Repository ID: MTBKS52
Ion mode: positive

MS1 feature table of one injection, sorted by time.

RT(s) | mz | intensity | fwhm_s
419 | 142.956 | 8.1e0 | 3
420 | 159.963 | 1.8e1 | 7
420 | 139.985 | 2.4e1 | 6
420 | 110.015 | 2.4e1 | 13
420 | 102.030 | 8.1e0 | 6
422 | 128.950 | 6.4e1 | 10
423 | 332.085 | 2.7e1 | 5
423 | 142.983 | 8.1e0 | 5
424 | 115.964 | 2.0e1 | 8
424 | 241.874 | 1.0e1 | 6
425 | 156.964 | 1.6e1 | 7
425 | 145.927 | 1.7e1 | 7
426 | 139.985 | 1.5e1 | 2
426 | 527.151 | 5.1e1 | 8
426 | 130.005 | 1.0e1 | 11
428 | 364.131 | 5.3e1 | 4
428 | 171.989 | 1.6e1 | 6
428 | 711.336 | 9.1e0 | 4
429 | 195.135 | 2.8e1 | 7
429 | 266.050 | 2.8e1 | 3
429 | 100.505 | 2.0e1 | 10
429 | 140.951 | 8.1e0 | 3
429 | 276.195 | 2.5e1 | 5
430 | 128.952 | 5.8e1 | 5
430 | 294.208 | 1.3e1 | 4
430 | 165.985 | 8.1e0 | 5
431 | 145.929 | 2.3e1 | 3
431 | 557.162 | 1.3e1 | 4
431 | 177.113 | 9.0e0 | 7
432 | 266.053 | 1.9e1 | 4
433 | 111.984 | 2.1e1 | 4
433 | 115.964 | 1.6e1 | 2
433 | 169.978 | 1.4e1 | 6
434 | 100.510 | 1.8e1 | 6
434 | 113.009 | 8.1e0 | 8
435 | 186.954 | 5.8e1 | 15
435 | 143.956 | 1.2e1 | 11
436 | 171.992 | 2.0e1 | 4
437 | 112.013 | 3.6e1 | 30
437 | 111.514 | 1.0e1 | 13
438 | 165.983 | 8.1e0 | 4
439 | 182.984 | 1.1e1 | 7
440 | 100.507 | 1.7e1 | 7
441 | 115.961 | 2.0e1 | 5
441 | 112.956 | 1.7e1 | 12
441 | 111.981 | 2.0e1 | 4
442 | 145.929 | 1.9e1 | 5
442 | 114.966 | 1.6e1 | 4
443 | 169.975 | 1.9e1 | 6
443 | 184.976 | 9.1e0 | 4
444 | 171.992 | 1.5e1 | 6
444 | 231.045 | 8.1e0 | 3
444 | 117.958 | 1.1e1 | 5
445 | 112.956 | 1.8e1 | 6
445 | 145.923 | 1.4e1 | 4
445 | 149.950 | 9.1e0 | 3
446 | 111.521 | 1.2e1 | 5
447 | 141.956 | 3.6e1 | 11
447 | 157.081 | 1.0e1 | 6
447 | 186.957 | 5.5e1 | 18
448 | 111.978 | 2.9e1 | 4
448 | 157.998 | 1.9e1 | 7
448 | 110.016 | 2.4e1 | 29
448 | 149.954 | 1.0e1 | 8
450 | 186.954 | 4.8e1 | 20
450 | 147.114 | 1.5e1 | 3
451 | 139.986 | 1.4e1 | 4
451 | 111.516 | 1.0e1 | 4
451 | 114.973 | 9.8e0 | 3
452 | 142.959 | 9.1e0 | 4
453 | 149.130 | 2.4e1 | 2
453 | 165.125 | 2.2e1 | 8
454 | 195.135 | 5.5e1 | 5
454 | 277.216 | 5.4e1 | 9
454 | 278.212 | 1.2e1 | 4
454 | 213.145 | 8.1e0 | 5
455 | 307.082 | 3.4e1 | 5
455 | 145.931 | 2.0e1 | 8
455 | 714.395 | 1.9e1 | 6
455 | 323.082 | 1.8e1 | 6
455 | 387.166 | 1.7e1 | 6
455 | 112.514 | 9.1e0 | 4
456 | 307.090 | 2.4e1 | 8
456 | 157.080 | 9.1e0 | 7
457 | 241.882 | 1.4e1 | 10
457 | 195.139 | 4.9e1 | 5
457 | 111.515 | 1.5e1 | 4
458 | 112.013 | 3.9e1 | 41
458 | 111.980 | 2.9e1 | 5
458 | 149.129 | 2.0e1 | 4
459 | 197.149 | 5.2e1 | 11
459 | 180.145 | 2.9e1 | 4
459 | 387.161 | 2.1e1 | 4
459 | 141.958 | 3.7e1 | 5
459 | 598.303 | 3.4e1 | 5
459 | 137.130 | 1.6e1 | 3
459 | 280.096 | 1.3e1 | 3
459 | 198.157 | 9.1e0 | 4
459 | 177.118 | 7.4e0 | 4
459 | 258.884 | 7.2e0 | 5
460 | 277.207 | 4.1e1 | 4
460 | 195.133 | 2.9e1 | 5
460 | 482.225 | 5.8e1 | 7
460 | 237.146 | 3.0e1 | 7
460 | 268.069 | 2.0e1 | 3
460 | 135.116 | 1.5e1 | 5
461 | 117.932 | 9.2e0 | 7
461 | 167.144 | 1.3e1 | 6
462 | 105.066 | 1.6e1 | 2
462 | 135.111 | 1.6e1 | 5
462 | 119.086 | 1.5e1 | 4
462 | 269.082 | 5.9e1 | 6
462 | 171.990 | 1.7e1 | 4
463 | 184.985 | 1.3e1 | 4
464 | 180.142 | 2.0e1 | 5
464 | 162.137 | 1.9e1 | 4
464 | 145.927 | 1.8e1 | 3
464 | 110.014 | 2.5e1 | 8
464 | 236.943 | 9.1e0 | 4
465 | 119.083 | 1.9e1 | 5
465 | 133.098 | 1.0e1 | 3
465 | 100.503 | 1.5e1 | 5
466 | 279.086 | 5.2e1 | 5
466 | 114.963 | 1.3e1 | 7
466 | 159.961 | 1.0e1 | 6
467 | 114.972 | 1.5e1 | 8
468 | 115.962 | 2.0e1 | 17
469 | 171.989 | 1.4e1 | 3
469 | 145.928 | 1.9e1 | 5
470 | 158.004 | 1.7e1 | 3
470 | 154.988 | 1.2e1 | 4
471 | 117.956 | 1.1e1 | 6
471 | 139.019 | 8.1e0 | 3
471 | 552.322 | 7.5e0 | 5
472 | 157.086 | 1.1e1 | 8
472 | 141.958 | 4.8e1 | 11
472 | 143.961 | 1.3e1 | 4
473 | 100.508 | 1.8e1 | 11
473 | 139.985 | 1.5e1 | 14
473 | 102.035 | 9.1e0 | 5
474 | 130.963 | 5.6e1 | 6
474 | 301.252 | 3.2e1 | 13
474 | 257.211 | 1.1e1 | 4
474 | 638.232 | 4.1e1 | 9
474 | 117.934 | 8.1e0 | 4
475 | 607.303 | 3.1e1 | 7
475 | 112.956 | 2.0e1 | 18
475 | 605.278 | 9.1e0 | 4
476 | 567.306 | 4.9e1 | 7
477 | 568.319 | 1.4e1 | 3
477 | 236.940 | 1.2e1 | 3
477 | 258.877 | 1.2e1 | 3
477 | 111.981 | 2.6e1 | 17
478 | 186.954 | 5.5e1 | 11
478 | 141.960 | 5.1e1 | 8
479 | 158.002 | 1.7e1 | 5
481 | 608.298 | 1.1e1 | 7
482 | 145.929 | 1.8e1 | 10
482 | 154.984 | 1.4e1 | 4
483 | 607.306 | 2.4e1 | 5
483 | 112.959 | 2.3e1 | 7
483 | 115.963 | 2.0e1 | 4
483 | 639.234 | 1.4e1 | 4
483 | 143.956 | 1.1e1 | 5
485 | 112.015 | 3.6e1 | 4
485 | 169.980 | 1.7e1 | 3
486 | 101.067 | 9.1e0 | 7
486 | 149.951 | 1.1e1 | 7
488 | 141.954 | 3.4e1 | 4
488 | 137.981 | 1.0e1 | 6
488 | 114.971 | 1.1e1 | 2
489 | 139.986 | 2.2e1 | 7
490 | 159.960 | 1.7e1 | 8
490 | 184.986 | 1.3e1 | 8
490 | 182.955 | 8.1e0 | 5
491 | 169.973 | 1.6e1 | 4
491 | 154.987 | 1.4e1 | 6
494 | 157.997 | 1.6e1 | 4
495 | 100.508 | 2.3e1 | 16
495 | 112.954 | 2.1e1 | 5
495 | 186.954 | 6.3e1 | 5
496 | 130.006 | 1.0e1 | 8
496 | 114.967 | 1.1e1 | 9
498 | 156.966 | 1.5e1 | 8
498 | 169.973 | 1.8e1 | 3
498 | 158.000 | 1.7e1 | 2
499 | 111.519 | 1.1e1 | 5
500 | 145.934 | 2.6e1 | 5
500 | 115.965 | 2.1e1 | 11
500 | 112.516 | 8.1e0 | 5
501 | 111.515 | 1.2e1 | 3
501 | 171.991 | 1.2e1 | 6
501 | 303.877 | 1.0e1 | 10
501 | 126.959 | 1.1e1 | 4
502 | 100.506 | 2.1e1 | 3
502 | 139.980 | 2.0e1 | 2
503 | 113.012 | 1.3e1 | 2
503 | 130.965 | 6.0e1 | 28
503 | 140.993 | 9.6e0 | 5
504 | 241.884 | 1.3e1 | 5
504 | 100.509 | 2.2e1 | 4
504 | 139.988 | 1.6e1 | 3
505 | 159.964 | 1.0e1 | 4
506 | 186.953 | 5.9e1 | 6
506 | 114.967 | 1.5e1 | 4
506 | 171.993 | 1.2e1 | 5
506 | 112.518 | 1.1e1 | 5
507 | 111.518 | 1.5e1 | 8
507 | 110.016 | 3.2e1 | 30
509 | 156.970 | 1.4e1 | 5
509 | 117.960 | 9.3e0 | 7
509 | 117.937 | 8.3e0 | 3
509 | 165.992 | 1.1e1 | 6
511 | 171.986 | 1.3e1 | 4
511 | 156.965 | 1.3e1 | 4
511 | 117.955 | 1.3e1 | 5
512 | 303.885 | 1.1e1 | 4
514 | 186.957 | 6.3e1 | 17
514 | 111.984 | 2.2e1 | 6
514 | 139.988 | 2.1e1 | 3
516 | 159.958 | 1.4e1 | 7
516 | 265.110 | 1.7e1 | 8
519 | 128.952 | 5.6e1 | 7
519 | 111.516 | 1.5e1 | 7
520 | 169.970 | 1.8e1 | 4
521 | 112.956 | 2.2e1 | 10
521 | 156.963 | 1.5e1 | 8
522 | 143.959 | 1.2e1 | 9
522 | 112.516 | 1.1e1 | 5
522 | 171.993 | 1.4e1 | 3
522 | 117.936 | 1.1e1 | 4
522 | 114.073 | 7.3e0 | 3
523 | 115.964 | 1.9e1 | 6
523 | 111.516 | 1.4e1 | 4
524 | 186.956 | 6.4e1 | 13
524 | 114.970 | 1.6e1 | 7
524 | 140.949 | 8.1e0 | 5
524 | 139.985 | 2.5e1 | 8
525 | 169.975 | 1.9e1 | 11
525 | 100.010 | 7.9e0 | 6
526 | 113.963 | 6.0e1 | 21
526 | 241.879 | 1.6e1 | 6
527 | 111.520 | 1.7e1 | 6
528 | 141.956 | 4.0e1 | 4
528 | 169.983 | 2.2e1 | 6
528 | 303.878 | 1.4e1 | 6
528 | 149.946 | 9.1e0 | 5
530 | 111.982 | 2.4e1 | 13
530 | 113.014 | 1.1e1 | 11
534 | 141.960 | 4.2e1 | 11
534 | 154.963 | 9.1e0 | 5
535 | 111.521 | 1.5e1 | 7
535 | 139.988 | 1.9e1 | 4
535 | 140.988 | 1.1e1 | 4
535 | 112.513 | 1.0e1 | 4
536 | 126.955 | 1.0e1 | 5
536 | 111.982 | 2.6e1 | 6
536 | 241.877 | 1.7e1 | 7
537 | 186.956 | 6.1e1 | 15
538 | 158.005 | 1.7e1 | 7
538 | 159.967 | 1.4e1 | 4
538 | 258.880 | 1.3e1 | 4
539 | 184.977 | 1.7e1 | 4
539 | 102.031 | 8.1e0 | 5
540 | 112.516 | 9.2e0 | 6
541 | 105.069 | 5.6e1 | 20
541 | 156.970 | 1.3e1 | 4
541 | 281.092 | 1.1e1 | 6
541 | 419.215 | 5.1e1 | 5
541 | 110.016 | 3.0e1 | 33
541 | 404.203 | 2.9e1 | 4
542 | 410.158 | 4.3e1 | 6
542 | 141.954 | 4.3e1 | 2
542 | 466.219 | 3.3e1 | 10
542 | 143.956 | 1.8e1 | 14
542 | 111.515 | 1.7e1 | 4
542 | 143.064 | 8.1e0 | 5
543 | 425.131 | 1.9e1 | 4
543 | 112.955 | 1.6e1 | 5
543 | 115.963 | 1.8e1 | 11
544 | 159.962 | 1.5e1 | 11
545 | 790.362 | 1.1e1 | 5
545 | 113.011 | 1.1e1 | 2
545 | 113.963 | 6.0e1 | 30
545 | 142.963 | 8.1e0 | 3
546 | 139.983 | 2.0e1 | 6
546 | 111.519 | 1.5e1 | 5
547 | 121.063 | 3.0e1 | 12
547 | 796.315 | 1.2e1 | 8
547 | 172.973 | 8.1e0 | 5
547 | 111.983 | 2.3e1 | 6
547 | 113.006 | 1.1e1 | 4
547 | 157.081 | 9.1e0 | 8
548 | 141.955 | 4.1e1 | 6
548 | 171.990 | 1.4e1 | 4
548 | 420.215 | 1.2e1 | 4
548 | 101.070 | 8.1e0 | 7
548 | 156.962 | 1.1e1 | 8
549 | 433.230 | 4.0e1 | 6
549 | 100.011 | 7.9e0 | 3
550 | 110.017 | 3.0e1 | 9
550 | 127.962 | 8.1e0 | 2
550 | 128.951 | 6.0e1 | 7
550 | 420.224 | 1.2e1 | 3
551 | 145.925 | 1.8e1 | 3
551 | 486.092 | 1.6e1 | 3
551 | 149.956 | 8.2e0 | 3
551 | 140.996 | 8.1e0 | 5
551 | 115.963 | 2.2e1 | 6
552 | 157.085 | 9.5e0 | 3
553 | 117.960 | 1.1e1 | 6
553 | 114.969 | 1.1e1 | 8
553 | 303.884 | 8.1e0 | 3
554 | 141.960 | 5.3e1 | 6
554 | 111.981 | 3.0e1 | 5
555 | 128.948 | 5.1e1 | 4
555 | 425.137 | 1.9e1 | 4
555 | 159.964 | 1.0e1 | 4
556 | 112.014 | 6.4e1 | 90
556 | 110.014 | 2.4e1 | 5
556 | 112.515 | 1.2e1 | 8
556 | 100.010 | 8.1e0 | 7
557 | 433.240 | 3.6e1 | 5
557 | 115.963 | 2.4e1 | 12
557 | 169.977 | 1.7e1 | 6
557 | 154.978 | 1.6e1 | 3
557 | 157.998 | 1.5e1 | 6
558 | 186.958 | 4.8e1 | 4
558 | 117.954 | 1.4e1 | 3
558 | 101.065 | 1.1e1 | 3
558 | 110.016 | 3.3e1 | 22
559 | 114.966 | 1.2e1 | 6
559 | 102.029 | 8.1e0 | 3
559 | 113.963 | 6.4e1 | 20
559 | 171.986 | 1.1e1 | 3
561 | 186.955 | 5.8e1 | 5
561 | 141.957 | 5.3e1 | 4
561 | 172.970 | 1.1e1 | 5
562 | 111.979 | 2.7e1 | 8
562 | 140.990 | 1.2e1 | 8
563 | 130.965 | 5.5e1 | 27
563 | 113.015 | 8.9e0 | 9
564 | 128.949 | 6.1e1 | 56
566 | 157.999 | 1.7e1 | 7
566 | 258.879 | 1.2e1 | 5
567 | 184.983 | 1.6e1 | 3
568 | 113.015 | 1.2e1 | 3
569 | 100.506 | 2.4e1 | 50
569 | 169.973 | 2.2e1 | 5
569 | 117.961 | 9.1e0 | 6
569 | 145.950 | 8.1e0 | 9
569 | 101.064 | 7.4e0 | 5
570 | 145.930 | 1.7e1 | 4
570 | 111.983 | 2.4e1 | 12
570 | 241.878 | 1.9e1 | 4
571 | 156.964 | 1.1e1 | 5
572 | 111.980 | 2.2e1 | 14
572 | 115.965 | 2.1e1 | 9
573 | 141.957 | 4.8e1 | 9
573 | 169.975 | 2.2e1 | 9
573 | 101.070 | 9.1e0 | 7
574 | 149.957 | 8.1e0 | 3
577 | 112.514 | 1.0e1 | 11
579 | 157.996 | 1.2e1 | 7
579 | 113.964 | 6.0e1 | 3
579 | 140.992 | 1.7e1 | 5
579 | 112.953 | 1.6e1 | 5
581 | 186.955 | 5.3e1 | 17
581 | 111.983 | 2.4e1 | 3
581 | 241.880 | 1.6e1 | 4
581 | 157.080 | 1.6e1 | 4
583 | 165.987 | 1.1e1 | 6
587 | 157.085 | 1.4e1 | 4
587 | 169.977 | 2.4e1 | 7
588 | 115.966 | 2.5e1 | 14
588 | 241.882 | 2.0e1 | 5
589 | 141.958 | 5.1e1 | 13
589 | 153.979 | 9.1e0 | 7
589 | 183.074 | 8.1e0 | 5
589 | 165.976 | 8.1e0 | 4
590 | 112.954 | 1.6e1 | 5
591 | 137.967 | 9.1e0 | 4
593 | 113.011 | 9.1e0 | 3
593 | 144.978 | 8.1e0 | 3
593 | 110.016 | 3.1e1 | 28
593 | 100.507 | 3.0e1 | 26
593 | 143.953 | 2.3e1 | 6
593 | 111.980 | 2.2e1 | 10
593 | 115.961 | 1.9e1 | 7
593 | 182.971 | 1.8e1 | 6
594 | 112.511 | 1.0e1 | 4
594 | 113.963 | 6.4e1 | 52
594 | 130.965 | 4.5e1 | 22
596 | 117.935 | 9.1e0 | 4
596 | 145.953 | 8.7e0 | 7
597 | 199.981 | 7.2e0 | 3
598 | 100.010 | 1.2e1 | 5
598 | 141.958 | 4.3e1 | 9
598 | 111.984 | 1.6e1 | 4
598 | 437.191 | 1.1e1 | 5
